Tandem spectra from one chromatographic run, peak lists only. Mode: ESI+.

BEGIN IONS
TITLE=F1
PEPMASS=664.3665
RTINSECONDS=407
664.368 999
646.353 61
631.442 56
609.309 49
608.296 136
582.346 34
565.299 91
551.338 38
547.302 46
546.305 101
496.292 35
495.260 50
447.232 35
388.851 76
387.264 39
383.146 39
320.863 89
298.143 39
294.871 34
265.107 34
226.952 157
221.122 38
190.942 42
185.889 38
171.083 34
158.965 64
128.953 55
83.059 38
END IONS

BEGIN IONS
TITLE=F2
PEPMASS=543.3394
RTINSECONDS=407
543.341 639
541.539 40
540.539 66
487.282 38
477.317 44
476.285 38
409.241 40
408.245 378
407.241 999
346.255 32
320.866 35
295.101 32
287.232 32
284.293 58
256.263 65
252.876 64
238.920 30
226.958 36
200.952 282
186.890 33
185.884 33
158.962 32
151.070 42
END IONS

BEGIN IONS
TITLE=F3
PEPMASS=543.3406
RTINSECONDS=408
543.338 566
541.538 39
540.531 43
487.286 81
477.302 56
476.298 126
413.210 32
409.250 44
408.241 273
407.243 999
279.164 32
266.147 53
232.131 52
200.954 302
158.963 31
151.073 32
END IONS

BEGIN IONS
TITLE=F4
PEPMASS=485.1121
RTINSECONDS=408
485.116 999
449.316 43
448.384 43
447.168 108
438.260 78
437.263 370
429.316 54
398.825 69
376.076 79
359.233 112
301.054 49
284.823 87
283.262 83
266.100 36
256.265 60
252.872 63
243.143 78
147.003 79
108.987 47
90.976 137
82.942 67
END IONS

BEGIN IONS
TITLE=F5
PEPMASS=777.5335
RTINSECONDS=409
777.531 999
775.476 65
768.703 33
758.479 50
573.349 34
502.148 33
476.293 175
437.862 42
437.191 36
429.277 36
420.818 34
413.023 32
372.242 43
355.068 60
352.860 38
310.844 44
299.078 40
298.980 35
255.975 36
243.925 36
226.955 58
203.104 39
200.953 129
184.888 65
158.964 89
148.952 33
140.072 33
120.993 53
END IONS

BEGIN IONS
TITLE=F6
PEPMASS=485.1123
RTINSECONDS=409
485.115 999
483.276 39
483.112 46
483.015 46
482.263 56
479.778 35
438.258 64
437.258 81
425.243 61
390.805 42
373.092 42
332.959 31
284.278 42
256.266 51
242.845 44
238.040 53
229.234 42
216.922 57
195.100 33
184.885 49
125.134 40
90.981 56
80.946 43
END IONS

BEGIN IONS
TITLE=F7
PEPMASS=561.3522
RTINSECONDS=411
561.357 999
559.433 58
559.388 82
558.372 112
505.296 89
495.205 45
475.302 39
426.106 43
408.245 66
389.241 45
364.048 43
362.243 70
353.181 47
344.155 42
326.898 75
318.170 62
280.915 50
275.130 67
272.154 54
236.128 75
235.017 47
226.952 126
226.879 38
185.078 49
184.893 61
172.078 81
158.969 51
130.051 45
END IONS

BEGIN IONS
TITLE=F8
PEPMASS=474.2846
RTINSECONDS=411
474.279 999
472.389 34
471.332 113
455.334 53
449.184 31
430.315 59
428.410 73
421.245 61
420.240 317
419.260 50
418.219 177
408.249 58
377.127 63
365.266 64
364.169 49
349.133 88
346.159 56
344.141 101
337.166 41
321.242 31
276.121 46
256.877 43
234.935 64
200.953 616
179.125 79
174.953 46
153.006 44
141.049 55
END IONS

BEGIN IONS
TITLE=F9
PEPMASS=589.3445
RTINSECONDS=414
587.462 175
587.411 116
587.329 157
535.347 87
502.305 155
501.295 999
499.250 99
431.181 128
408.243 240
407.237 361
382.985 85
346.797 92
322.171 284
309.119 114
299.267 107
258.121 99
252.880 269
252.119 107
249.920 90
248.090 155
227.045 110
207.135 87
177.101 99
174.963 90
171.079 92
158.968 164
105.069 96
82.943 161
END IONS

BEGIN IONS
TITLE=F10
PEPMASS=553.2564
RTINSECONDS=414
553.255 999
551.631 275
551.456 20
550.631 284
550.550 33
438.276 20
437.266 29
421.189 30
419.180 86
407.257 27
367.268 17
346.792 31
335.203 20
307.123 17
298.353 25
297.256 22
293.178 19
286.306 17
285.808 27
284.818 26
282.300 20
222.090 24
184.894 38
168.881 19
158.963 47
157.998 19
128.953 18
83.061 19
END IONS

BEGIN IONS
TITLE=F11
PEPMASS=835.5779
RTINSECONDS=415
835.579 999
833.572 39
831.545 35
792.944 40
776.469 34
670.956 43
531.747 36
498.900 34
483.362 42
457.332 39
452.868 33
437.238 45
436.161 48
430.914 294
362.919 174
362.850 56
346.884 32
325.281 38
324.813 32
322.885 33
320.870 32
304.274 40
294.941 151
270.976 61
252.873 50
226.949 497
200.953 90
184.075 31
END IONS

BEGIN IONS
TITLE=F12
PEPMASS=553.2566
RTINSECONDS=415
553.256 999
551.631 435
551.367 37
550.627 644
494.234 27
475.194 34
438.268 32
437.256 37
419.194 63
400.217 27
371.913 31
365.205 51
356.308 28
335.212 33
319.003 41
305.134 30
301.953 35
299.356 37
298.347 83
285.014 31
268.305 32
226.949 56
184.890 28
158.966 51
126.027 37
90.977 68
81.071 27
80.950 50
END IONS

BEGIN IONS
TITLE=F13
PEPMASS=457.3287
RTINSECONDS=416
457.335 999
455.341 73
439.176 65
417.285 63
386.993 56
346.806 63
344.768 66
313.270 43
309.121 61
281.051 60
253.870 56
252.871 94
227.193 82
226.949 54
215.028 63
212.237 70
204.105 85
197.016 65
186.895 46
184.889 415
151.110 77
125.031 71
120.968 71
86.097 43
END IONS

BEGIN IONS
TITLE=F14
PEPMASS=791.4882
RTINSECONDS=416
791.491 999
789.519 25
789.446 24
788.508 49
787.507 22
758.026 22
757.017 41
736.425 52
735.434 63
670.520 22
661.353 29
610.988 23
517.800 26
517.307 30
490.902 28
456.838 43
448.338 27
437.194 22
336.936 40
325.168 20
252.867 29
226.953 46
223.199 25
193.962 22
184.084 23
158.967 27
155.142 21
128.950 47
END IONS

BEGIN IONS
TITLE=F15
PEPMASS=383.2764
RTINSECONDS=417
383.275 999
358.796 73
341.354 49
317.171 45
315.184 81
298.281 63
214.184 39
184.894 93
END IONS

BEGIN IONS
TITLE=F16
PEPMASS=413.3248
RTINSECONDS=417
413.323 999
411.216 46
371.145 22
345.234 21
343.132 48
292.233 36
275.195 32
257.221 41
238.014 55
237.109 41
235.180 29
234.102 32
209.045 58
198.143 31
184.891 33
148.118 36
140.972 35
140.064 36
119.084 71
107.965 36
90.977 45
END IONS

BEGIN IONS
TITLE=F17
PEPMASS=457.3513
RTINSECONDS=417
457.353 999
455.438 14
418.206 22
415.269 25
364.345 22
288.117 22
287.248 31
268.957 25
261.139 28
252.879 44
247.110 30
219.172 15
200.957 26
184.891 154
178.119 26
162.051 24
120.993 31
83.062 17
END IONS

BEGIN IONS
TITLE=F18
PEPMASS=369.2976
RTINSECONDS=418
369.297 999
353.308 24
351.155 36
327.175 38
311.180 62
309.143 42
262.861 39
252.956 42
241.911 62
233.074 26
223.099 47
185.886 103
184.893 223
164.043 55
88.075 50
END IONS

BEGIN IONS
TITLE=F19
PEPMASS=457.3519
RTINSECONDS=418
457.351 999
455.350 20
435.243 20
417.199 17
400.277 28
376.666 19
345.083 11
330.955 11
315.151 15
288.102 20
264.863 21
261.135 16
200.205 27
185.898 21
184.888 148
181.122 20
92.983 23
END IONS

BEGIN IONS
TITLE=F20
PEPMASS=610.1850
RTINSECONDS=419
608.379 469
552.310 104
489.052 77
418.997 86
407.240 227
400.979 91
373.081 80
359.026 75
357.064 140
356.074 162
355.071 764
344.975 79
336.924 115
301.065 97
300.061 105
299.062 303
286.016 129
285.010 319
281.053 127
267.000 161
239.097 394
226.953 102
221.086 197
200.953 999
167.056 133
149.044 146
147.066 109
91.056 82
END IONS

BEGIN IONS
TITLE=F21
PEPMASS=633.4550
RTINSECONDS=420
633.455 999
631.116 58
616.346 79
559.283 35
556.904 36
508.313 36
501.404 52
405.295 33
362.930 92
349.122 46
320.861 32
297.729 33
294.942 50
294.868 122
292.905 38
285.142 41
253.880 44
252.097 61
246.030 39
233.912 32
227.955 31
227.874 40
226.951 703
199.031 47
184.894 41
158.963 227
90.979 65
88.077 40
END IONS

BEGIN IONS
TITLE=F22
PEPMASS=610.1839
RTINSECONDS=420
418.999 154
415.034 82
402.978 64
400.987 195
359.034 48
357.066 149
356.071 337
355.070 848
336.930 99
303.023 82
300.063 217
299.062 386
286.012 138
285.010 431
281.053 219
266.999 252
240.096 126
239.095 548
226.953 131
225.044 81
221.086 256
200.953 999
168.059 46
167.055 217
158.964 56
149.045 266
147.066 152
91.058 140
END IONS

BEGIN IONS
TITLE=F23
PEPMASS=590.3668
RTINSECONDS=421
590.368 827
544.422 58
519.991 62
516.375 78
453.256 77
448.266 60
408.250 86
407.242 365
320.868 245
298.144 123
280.157 108
279.157 999
266.156 80
266.134 68
252.876 193
237.111 58
216.929 62
200.950 135
198.085 80
195.144 61
184.887 157
182.894 60
166.101 58
153.051 115
151.073 118
123.036 62
90.977 108
83.059 68
END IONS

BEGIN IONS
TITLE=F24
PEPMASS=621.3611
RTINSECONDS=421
621.361 999
619.368 30
618.349 24
565.301 33
558.021 132
541.009 74
540.007 562
522.306 32
521.309 75
519.296 58
478.995 29
477.988 146
476.002 66
457.990 32
456.995 28
455.989 148
415.977 110
414.961 20
413.971 70
411.983 20
393.969 104
353.953 46
331.955 100
291.937 34
289.946 33
269.932 32
267.944 30
200.953 28
END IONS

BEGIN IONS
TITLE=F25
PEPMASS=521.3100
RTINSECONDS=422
521.309 999
519.489 19
487.480 21
467.266 61
466.235 19
465.246 117
453.257 26
451.522 30
436.236 28
435.228 63
433.281 22
421.266 21
409.186 34
362.824 20
318.093 20
315.188 21
311.300 25
298.134 22
291.120 20
286.314 20
270.991 20
252.878 29
249.906 22
226.952 20
185.081 20
184.891 55
184.072 27
178.995 19
END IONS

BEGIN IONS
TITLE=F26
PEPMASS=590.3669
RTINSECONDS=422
590.367 587
588.408 89
588.302 74
587.415 93
587.356 56
553.377 66
548.413 57
526.289 54
522.314 107
521.301 195
487.122 58
453.241 89
435.240 77
407.235 106
362.157 57
353.298 54
340.959 56
320.863 374
299.158 75
280.164 159
279.157 999
267.150 101
252.877 85
232.912 58
221.087 77
196.103 58
151.070 180
138.064 101
END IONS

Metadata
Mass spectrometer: maXis
Extract: methanol
Method: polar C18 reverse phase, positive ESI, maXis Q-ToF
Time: 72 h anaerobic incubation
Run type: medium control
Project: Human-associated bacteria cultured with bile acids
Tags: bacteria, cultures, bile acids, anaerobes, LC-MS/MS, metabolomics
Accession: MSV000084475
